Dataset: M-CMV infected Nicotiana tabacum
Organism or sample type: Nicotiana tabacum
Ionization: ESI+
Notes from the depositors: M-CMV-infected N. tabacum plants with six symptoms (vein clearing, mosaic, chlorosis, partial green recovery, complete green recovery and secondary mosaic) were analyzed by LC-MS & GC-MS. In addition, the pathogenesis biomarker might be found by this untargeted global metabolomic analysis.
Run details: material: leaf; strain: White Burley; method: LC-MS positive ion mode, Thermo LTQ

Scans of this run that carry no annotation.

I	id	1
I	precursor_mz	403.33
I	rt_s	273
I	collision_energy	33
Product m/z,INTENSITY [%]
190.08,18.6
208.12,4.8
216.06,7.5
233.18,5.0
234.17,66.6
235.13,7.5
313.23,17.3
356.24,7.3
357.22,60.5
358.19,17.2
359.25,28.4
384.17,11.5
385.22,100.0
386.30,20.8
//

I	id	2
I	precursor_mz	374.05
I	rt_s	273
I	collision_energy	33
Product m/z,INTENSITY [%]
235.09,20.2
253.13,9.1
339.11,9.0
356.46,14.4
357.11,100.0
//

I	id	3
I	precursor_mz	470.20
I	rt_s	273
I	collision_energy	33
Product m/z,INTENSITY [%]
453.33,100.0
//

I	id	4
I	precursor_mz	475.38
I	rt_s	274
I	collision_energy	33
Product m/z,INTENSITY [%]
171.10,12.8
338.43,15.0
347.17,27.3
387.26,13.3
388.22,23.3
392.07,15.5
405.37,16.1
409.30,12.5
431.37,58.3
432.40,18.7
437.91,16.3
456.45,57.6
457.37,100.0
458.32,17.2
//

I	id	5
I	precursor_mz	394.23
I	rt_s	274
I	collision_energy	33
Product m/z,INTENSITY [%]
191.22,11.6
209.13,96.9
377.11,100.0
//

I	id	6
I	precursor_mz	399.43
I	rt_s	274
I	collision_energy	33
Product m/z,INTENSITY [%]
236.38,13.2
281.28,18.0
309.12,39.4
310.30,24.3
325.29,39.5
334.16,16.3
339.38,67.8
340.13,22.0
353.29,50.9
355.13,39.4
363.18,25.0
364.40,15.7
381.20,100.0
390.12,18.1
//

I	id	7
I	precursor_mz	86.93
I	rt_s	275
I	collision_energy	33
Product m/z,INTENSITY [%]
68.99,0.6
86.88,100.0
//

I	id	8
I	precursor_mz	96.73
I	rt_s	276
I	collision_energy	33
Product m/z,INTENSITY [%]
68.98,0.8
78.89,0.1
96.82,100.0
//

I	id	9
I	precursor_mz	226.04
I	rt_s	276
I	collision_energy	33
Product m/z,INTENSITY [%]
208.59,10.6
209.22,100.0
//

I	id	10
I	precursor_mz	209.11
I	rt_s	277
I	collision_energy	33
Product m/z,INTENSITY [%]
132.99,14.6
134.02,100.0
134.95,41.0
136.02,5.4
//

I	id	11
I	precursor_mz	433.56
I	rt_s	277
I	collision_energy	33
Product m/z,INTENSITY [%]
271.07,9.3
311.14,9.0
313.09,13.0
321.10,19.5
358.03,10.1
370.71,9.3
387.18,13.0
389.18,11.5
397.49,23.9
405.23,10.0
414.19,34.7
415.37,100.0
416.36,40.2
418.63,12.0
//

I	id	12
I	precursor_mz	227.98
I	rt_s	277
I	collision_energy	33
Product m/z,INTENSITY [%]
210.09,100.0
//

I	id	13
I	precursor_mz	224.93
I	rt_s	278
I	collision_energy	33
Product m/z,INTENSITY [%]
137.12,6.2
150.16,5.2
165.10,12.0
166.23,5.5
178.25,12.0
179.16,11.5
182.70,7.9
189.04,6.8
192.82,5.2
196.10,7.4
197.35,8.1
206.36,11.8
207.38,38.8
208.14,100.0
//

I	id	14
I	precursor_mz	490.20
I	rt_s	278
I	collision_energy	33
Product m/z,INTENSITY [%]
473.27,100.0
//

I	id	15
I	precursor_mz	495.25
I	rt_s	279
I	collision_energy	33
Product m/z,INTENSITY [%]
255.12,41.9
297.04,17.8
327.42,84.2
328.37,32.2
329.57,18.2
347.25,17.9
412.58,22.6
420.43,59.8
448.09,20.7
451.15,20.5
476.45,35.7
477.45,100.0
478.25,52.1
482.51,19.1
//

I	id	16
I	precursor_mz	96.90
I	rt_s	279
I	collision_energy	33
Product m/z,INTENSITY [%]
68.88,1.4
96.88,100.0
//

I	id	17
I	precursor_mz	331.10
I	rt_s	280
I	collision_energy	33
Product m/z,INTENSITY [%]
121.96,14.1
192.35,7.2
208.89,8.0
252.94,8.9
257.07,9.5
284.43,9.4
294.43,11.1
295.25,8.9
298.23,15.8
299.25,15.0
312.28,63.8
313.36,100.0
314.26,58.5
316.66,7.2
//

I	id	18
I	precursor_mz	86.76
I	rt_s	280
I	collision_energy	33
Product m/z,INTENSITY [%]
68.96,0.8
86.85,100.0
//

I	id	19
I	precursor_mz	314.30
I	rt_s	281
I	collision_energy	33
Product m/z,INTENSITY [%]
132.98,6.8
134.02,39.1
134.96,52.0
191.33,8.4
192.16,100.0
193.09,33.3
282.25,4.8
//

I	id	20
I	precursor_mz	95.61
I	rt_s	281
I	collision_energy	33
Product m/z,INTENSITY [%]
94.90,56.4
95.84,100.0
//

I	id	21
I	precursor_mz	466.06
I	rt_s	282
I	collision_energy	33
Product m/z,INTENSITY [%]
137.20,13.8
177.13,10.4
241.01,15.6
258.28,14.9
258.88,71.9
269.44,7.8
280.64,8.1
281.38,15.2
287.11,19.8
288.13,39.6
294.60,16.8
295.20,100.0
447.40,14.1
448.33,13.3
//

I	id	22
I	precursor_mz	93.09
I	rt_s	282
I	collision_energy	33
Product m/z,INTENSITY [%]
60.93,10.6
72.06,0.9
75.00,0.5
91.09,1.1
92.89,100.0
//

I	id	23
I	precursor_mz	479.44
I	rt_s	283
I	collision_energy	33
Product m/z,INTENSITY [%]
245.03,9.0
257.13,7.2
261.15,18.0
275.23,100.0
276.24,11.2
299.25,39.8
300.35,4.7
317.18,93.0
318.29,14.5
423.20,89.4
424.34,12.8
460.33,6.3
//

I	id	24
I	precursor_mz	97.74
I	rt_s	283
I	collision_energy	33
Product m/z,INTENSITY [%]
54.88,2.0
68.99,4.0
97.89,100.0
//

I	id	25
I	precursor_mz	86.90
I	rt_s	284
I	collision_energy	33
Product m/z,INTENSITY [%]
85.86,71.9
86.94,100.0
//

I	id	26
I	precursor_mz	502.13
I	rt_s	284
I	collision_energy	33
Product m/z,INTENSITY [%]
203.09,6.1
229.19,6.8
269.19,48.8
286.71,25.9
287.34,100.0
305.31,15.1
321.44,6.0
431.30,7.1
449.32,17.7
457.36,6.0
465.56,6.7
466.79,17.1
483.43,11.0
484.25,9.6
//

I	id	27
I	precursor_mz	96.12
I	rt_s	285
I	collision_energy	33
Product m/z,INTENSITY [%]
95.02,42.5
95.93,100.0
//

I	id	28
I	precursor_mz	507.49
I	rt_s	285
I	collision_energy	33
Product m/z,INTENSITY [%]
203.01,18.6
309.27,8.2
327.21,100.0
328.32,17.8
329.33,30.9
330.26,5.1
460.36,31.3
461.39,23.1
489.34,20.1
490.42,5.5
//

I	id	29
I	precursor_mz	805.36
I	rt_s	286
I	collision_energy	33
Product m/z,INTENSITY [%]
611.37,74.1
643.37,100.0
772.43,6.4
773.39,99.3
//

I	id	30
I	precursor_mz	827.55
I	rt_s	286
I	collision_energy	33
Product m/z,INTENSITY [%]
795.51,100.0
796.55,36.9
//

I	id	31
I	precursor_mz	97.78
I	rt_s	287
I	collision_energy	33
Product m/z,INTENSITY [%]
54.85,2.2
68.91,2.7
94.98,0.6
97.90,100.0
//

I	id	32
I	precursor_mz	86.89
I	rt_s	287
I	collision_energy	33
Product m/z,INTENSITY [%]
59.01,0.1
68.92,0.6
69.88,0.1
86.80,100.0
//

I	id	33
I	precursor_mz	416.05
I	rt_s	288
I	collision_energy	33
Product m/z,INTENSITY [%]
118.88,14.8
159.14,9.9
173.03,8.1
201.11,68.6
203.14,14.1
219.17,61.2
380.99,18.9
397.49,23.0
398.13,100.0
//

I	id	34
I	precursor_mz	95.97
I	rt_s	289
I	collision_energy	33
Product m/z,INTENSITY [%]
94.93,45.9
95.82,100.0
//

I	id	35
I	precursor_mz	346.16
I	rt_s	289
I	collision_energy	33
Product m/z,INTENSITY [%]
195.12,14.4
212.89,100.0
275.28,55.5
293.12,60.3
311.09,37.1
//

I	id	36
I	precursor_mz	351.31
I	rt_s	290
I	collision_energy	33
Product m/z,INTENSITY [%]
235.20,33.6
236.26,5.0
253.17,10.0
281.11,56.1
282.21,8.6
315.25,8.4
333.38,100.0
334.35,18.8
//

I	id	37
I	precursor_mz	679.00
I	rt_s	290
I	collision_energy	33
Product m/z,INTENSITY [%]
315.33,11.4
333.31,13.5
351.26,100.0
385.44,9.8
515.53,22.0
516.66,18.3
517.61,14.1
563.37,6.5
633.35,4.5
634.32,10.0
645.76,12.6
659.35,10.7
660.72,9.3
661.61,12.6
//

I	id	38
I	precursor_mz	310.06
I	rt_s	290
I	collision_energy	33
Product m/z,INTENSITY [%]
162.79,16.1
292.43,23.3
293.07,100.0
//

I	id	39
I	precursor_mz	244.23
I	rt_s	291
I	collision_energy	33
Product m/z,INTENSITY [%]
226.20,100.0
//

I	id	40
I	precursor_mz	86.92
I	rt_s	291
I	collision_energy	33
Product m/z,INTENSITY [%]
68.94,1.1
86.83,100.0
//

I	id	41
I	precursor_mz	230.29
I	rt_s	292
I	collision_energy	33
Product m/z,INTENSITY [%]
212.20,100.0
213.19,18.2
//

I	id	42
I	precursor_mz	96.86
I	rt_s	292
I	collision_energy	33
Product m/z,INTENSITY [%]
68.89,1.5
96.99,100.0
//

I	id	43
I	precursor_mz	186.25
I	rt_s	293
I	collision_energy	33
Product m/z,INTENSITY [%]
56.91,74.7
70.79,100.0
84.90,61.7
98.83,9.8
166.87,9.1
168.11,4.4
168.95,17.5
//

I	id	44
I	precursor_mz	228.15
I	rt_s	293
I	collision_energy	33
Product m/z,INTENSITY [%]
158.79,4.6
175.13,58.9
193.11,100.0
210.16,37.7
211.17,76.3
//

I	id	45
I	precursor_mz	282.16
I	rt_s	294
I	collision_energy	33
Product m/z,INTENSITY [%]
250.10,100.0
//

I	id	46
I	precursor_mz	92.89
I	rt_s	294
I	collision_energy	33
Product m/z,INTENSITY [%]
60.64,1.4
61.24,1.2
92.89,100.0
//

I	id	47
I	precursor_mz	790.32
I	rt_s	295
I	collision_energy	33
Product m/z,INTENSITY [%]
603.68,14.6
605.62,100.0
//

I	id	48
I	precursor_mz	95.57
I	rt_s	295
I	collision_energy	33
Product m/z,INTENSITY [%]
94.96,60.3
95.94,100.0
//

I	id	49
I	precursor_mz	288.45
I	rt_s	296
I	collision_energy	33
Product m/z,INTENSITY [%]
87.92,6.5
101.95,7.0
105.86,10.7
244.25,6.0
269.17,12.7
270.28,100.0
271.31,18.2
//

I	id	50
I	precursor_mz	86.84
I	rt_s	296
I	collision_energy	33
Product m/z,INTENSITY [%]
69.04,0.6
86.90,100.0
//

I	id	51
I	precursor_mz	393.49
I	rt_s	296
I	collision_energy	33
Product m/z,INTENSITY [%]
361.34,100.0
362.39,20.2
//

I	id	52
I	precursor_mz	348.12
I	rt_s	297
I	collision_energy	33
Product m/z,INTENSITY [%]
172.87,5.2
195.12,18.2
213.05,100.0
295.27,21.2
312.95,12.6
//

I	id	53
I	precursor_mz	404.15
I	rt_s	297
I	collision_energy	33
Product m/z,INTENSITY [%]
387.24,100.0
//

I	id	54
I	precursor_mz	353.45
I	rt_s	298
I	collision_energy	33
Product m/z,INTENSITY [%]
235.10,21.8
253.17,4.5
324.62,18.3
325.33,100.0
326.37,34.3
335.32,62.3
336.17,8.7
//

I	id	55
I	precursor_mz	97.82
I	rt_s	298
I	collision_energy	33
Product m/z,INTENSITY [%]
54.91,1.8
68.82,4.0
97.91,100.0
//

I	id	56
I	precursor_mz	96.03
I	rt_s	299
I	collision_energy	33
Product m/z,INTENSITY [%]
95.00,44.1
95.82,100.0
//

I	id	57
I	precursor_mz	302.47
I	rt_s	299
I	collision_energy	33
Product m/z,INTENSITY [%]
101.89,5.2
105.94,9.3
258.36,5.8
284.40,100.0
285.50,21.1
//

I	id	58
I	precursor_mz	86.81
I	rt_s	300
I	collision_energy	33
Product m/z,INTENSITY [%]
58.91,0.1
68.91,1.1
86.85,100.0
//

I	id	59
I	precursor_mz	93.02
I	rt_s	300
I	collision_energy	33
Product m/z,INTENSITY [%]
60.99,7.3
64.05,0.9
92.84,100.0
//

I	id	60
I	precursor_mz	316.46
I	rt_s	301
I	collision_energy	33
Product m/z,INTENSITY [%]
105.97,52.1
256.33,5.6
280.30,42.5
281.36,7.7
298.37,100.0
299.47,21.5
//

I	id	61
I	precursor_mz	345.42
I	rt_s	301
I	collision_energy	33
Product m/z,INTENSITY [%]
276.63,5.6
284.34,41.3
291.32,6.2
299.19,12.4
300.20,4.6
302.48,6.5
309.14,22.6
310.37,5.3
312.39,5.0
313.19,6.3
314.26,7.6
326.16,33.2
327.20,100.0
328.19,30.1
//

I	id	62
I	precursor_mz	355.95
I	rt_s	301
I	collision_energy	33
Product m/z,INTENSITY [%]
196.95,100.0
267.02,13.6
268.21,13.4
303.32,23.7
309.37,12.2
313.38,11.9
319.49,22.0
320.14,17.5
321.21,33.0
323.33,21.6
325.26,14.9
337.36,76.1
338.16,79.0
339.39,20.4
//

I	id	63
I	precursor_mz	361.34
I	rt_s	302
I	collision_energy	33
Product m/z,INTENSITY [%]
153.05,5.7
219.11,100.0
220.12,9.5
245.19,5.9
289.27,9.6
298.36,4.9
325.24,4.5
342.50,7.7
343.22,62.8
344.34,15.4
//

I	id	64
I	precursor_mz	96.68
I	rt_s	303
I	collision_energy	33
Product m/z,INTENSITY [%]
95.86,100.0
96.80,51.3
//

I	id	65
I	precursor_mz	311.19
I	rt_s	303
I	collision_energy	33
Product m/z,INTENSITY [%]
237.02,31.5
255.15,44.3
293.14,100.0
//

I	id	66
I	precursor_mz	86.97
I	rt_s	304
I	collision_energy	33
Product m/z,INTENSITY [%]
85.80,45.3
86.88,100.0
//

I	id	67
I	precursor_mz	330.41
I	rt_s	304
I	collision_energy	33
Product m/z,INTENSITY [%]
106.05,6.8
276.27,11.0
286.40,5.6
294.14,16.7
312.41,100.0
313.36,23.2
//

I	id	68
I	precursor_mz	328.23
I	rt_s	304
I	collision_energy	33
Product m/z,INTENSITY [%]
257.28,5.3
275.35,89.1
293.22,100.0
310.29,6.0
//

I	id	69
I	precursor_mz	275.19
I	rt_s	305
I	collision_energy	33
Product m/z,INTENSITY [%]
118.95,23.7
122.93,13.9
133.01,13.9
134.96,9.4
173.13,22.7
175.09,9.9
183.17,10.6
187.11,12.1
199.17,14.5
201.18,12.5
213.16,24.5
239.10,48.2
256.77,32.7
257.38,100.0
//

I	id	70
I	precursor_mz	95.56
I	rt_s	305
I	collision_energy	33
Product m/z,INTENSITY [%]
94.83,39.4
95.91,100.0
//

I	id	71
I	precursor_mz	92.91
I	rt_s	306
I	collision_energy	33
Product m/z,INTENSITY [%]
57.97,0.7
60.84,15.7
74.94,1.3
92.96,100.0
//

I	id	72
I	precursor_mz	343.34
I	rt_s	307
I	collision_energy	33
Product m/z,INTENSITY [%]
134.03,4.8
189.14,15.2
220.00,15.6
221.19,12.0
245.11,10.5
283.42,8.7
296.23,4.5
297.26,5.7
307.27,8.5
311.35,7.3
324.51,8.0
325.32,100.0
326.39,23.2
//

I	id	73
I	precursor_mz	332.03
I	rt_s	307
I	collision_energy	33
Product m/z,INTENSITY [%]
148.92,14.9
314.97,100.0
//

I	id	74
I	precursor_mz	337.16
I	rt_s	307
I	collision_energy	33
Product m/z,INTENSITY [%]
155.04,19.0
158.97,15.7
221.15,14.8
230.91,17.5
254.86,32.0
263.45,25.9
283.31,42.2
287.25,27.3
291.16,17.1
294.07,22.4
301.57,21.9
304.86,68.8
317.46,14.9
319.27,100.0
//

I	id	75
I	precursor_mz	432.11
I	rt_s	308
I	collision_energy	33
Product m/z,INTENSITY [%]
415.26,100.0
//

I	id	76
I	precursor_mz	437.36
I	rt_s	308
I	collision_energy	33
Product m/z,INTENSITY [%]
303.26,100.0
304.35,13.6
407.34,6.4
419.24,10.8
//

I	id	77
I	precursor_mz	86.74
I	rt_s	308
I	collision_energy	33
Product m/z,INTENSITY [%]
85.95,22.7
86.92,100.0
//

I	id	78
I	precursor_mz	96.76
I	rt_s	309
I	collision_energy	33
Product m/z,INTENSITY [%]
95.88,100.0
96.82,46.3
//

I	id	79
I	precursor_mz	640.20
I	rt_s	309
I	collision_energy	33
Product m/z,INTENSITY [%]
253.16,6.1
340.85,10.2
354.87,11.2
442.36,13.4
443.11,100.0
478.20,4.9
//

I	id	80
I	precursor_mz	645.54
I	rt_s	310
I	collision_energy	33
Product m/z,INTENSITY [%]
483.39,100.0
484.43,22.1
//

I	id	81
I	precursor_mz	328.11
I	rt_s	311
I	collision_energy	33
Product m/z,INTENSITY [%]
155.07,17.2
171.01,6.7
172.91,20.0
235.21,9.0
239.22,14.8
257.23,15.6
275.22,100.0
293.20,40.5
310.38,4.1
//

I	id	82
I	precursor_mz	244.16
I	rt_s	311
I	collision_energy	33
Product m/z,INTENSITY [%]
153.05,14.8
191.07,100.0
208.05,11.2
209.20,6.6
225.27,6.8
225.99,22.0
//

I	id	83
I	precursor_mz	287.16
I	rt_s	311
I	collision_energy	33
Product m/z,INTENSITY [%]
145.17,4.8
173.15,4.3
199.14,6.4
213.16,9.5
227.02,4.8
229.19,8.9
231.22,5.4
259.38,4.5
269.26,100.0
//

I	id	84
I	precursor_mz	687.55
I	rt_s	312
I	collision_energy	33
Product m/z,INTENSITY [%]
381.32,5.4
483.29,100.0
484.34,20.1
//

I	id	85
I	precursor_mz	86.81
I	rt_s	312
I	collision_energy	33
Product m/z,INTENSITY [%]
85.94,15.1
86.88,100.0
//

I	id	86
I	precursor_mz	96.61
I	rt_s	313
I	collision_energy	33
Product m/z,INTENSITY [%]
69.01,1.0
96.87,100.0
//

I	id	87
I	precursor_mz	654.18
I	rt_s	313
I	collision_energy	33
Product m/z,INTENSITY [%]
253.08,9.7
355.00,17.8
456.96,100.0
//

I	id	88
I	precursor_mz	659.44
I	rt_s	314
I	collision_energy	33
Product m/z,INTENSITY [%]
395.36,5.9
497.39,100.0
498.39,21.4
//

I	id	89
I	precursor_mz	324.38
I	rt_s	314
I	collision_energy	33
Product m/z,INTENSITY [%]
99.85,29.1
113.09,8.1
221.27,10.6
239.19,6.3
243.17,5.2
244.20,7.5
261.31,6.5
280.26,12.3
286.25,8.1
287.26,21.2
288.33,22.7
304.55,5.7
305.59,46.1
306.41,100.0
//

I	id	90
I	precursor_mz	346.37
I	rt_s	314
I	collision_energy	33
Product m/z,INTENSITY [%]
193.41,23.0
226.33,14.0
247.40,17.5
261.56,16.2
269.17,10.9
287.41,17.0
290.34,12.5
296.46,14.3
307.52,11.2
311.54,38.1
327.39,67.4
328.40,100.0
329.25,99.1
346.31,55.4
//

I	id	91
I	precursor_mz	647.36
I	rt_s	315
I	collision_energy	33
Product m/z,INTENSITY [%]
323.34,41.0
324.34,100.0
//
